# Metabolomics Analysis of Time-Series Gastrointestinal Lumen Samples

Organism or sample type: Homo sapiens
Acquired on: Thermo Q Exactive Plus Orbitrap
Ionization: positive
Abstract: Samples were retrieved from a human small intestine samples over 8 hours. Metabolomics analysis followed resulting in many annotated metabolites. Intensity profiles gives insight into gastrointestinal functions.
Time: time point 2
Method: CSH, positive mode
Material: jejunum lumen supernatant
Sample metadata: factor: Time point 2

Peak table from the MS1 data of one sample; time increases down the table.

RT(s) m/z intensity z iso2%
226 703.216 1.4e5 - -
226 352.247 9.0e4 - -
226 214.106 4.3e5 - -
226 213.228 1.5e5 - -
226 297.263 1.0e5 - -
226 228.197 1.0e5 - -
227 342.870 8.6e4 - -
227 264.930 7.9e4 - -
228 142.004 3.3e5 - -
228 449.339 2.7e5 - -
228 750.603 2.4e5 1 -
228 196.120 1.0e5 - -
228 218.152 1.0e5 - -
228 140.998 9.5e4 - -
228 206.895 8.3e4 - -
228 419.351 4.6e5 1 -
228 442.427 4.1e5 1 -
228 319.337 1.7e5 - -
228 196.162 1.4e5 - -
228 454.294 9.1e4 - -
228 246.244 8.4e4 - -
229 214.071 2.6e5 - -
229 158.035 1.2e5 - -
229 230.141 1.0e5 - -
229 371.103 1.2e5 - -
229 451.341 1.1e5 - -
229 556.862 8.4e4 - -
230 214.036 4.7e5 - -
230 225.197 1.3e5 - -
230 196.222 8.1e4 - -
230 278.894 1.8e5 - -
230 214.064 1.5e5 - -
230 239.225 1.5e5 - -
230 377.304 9.4e4 - -
230 164.137 9.2e4 - -
230 434.019 8.4e4 - -
230 992.743 8.0e4 - -
231 164.931 1.5e5 - -
231 284.911 9.4e4 - -
231 213.228 1.7e5 - -
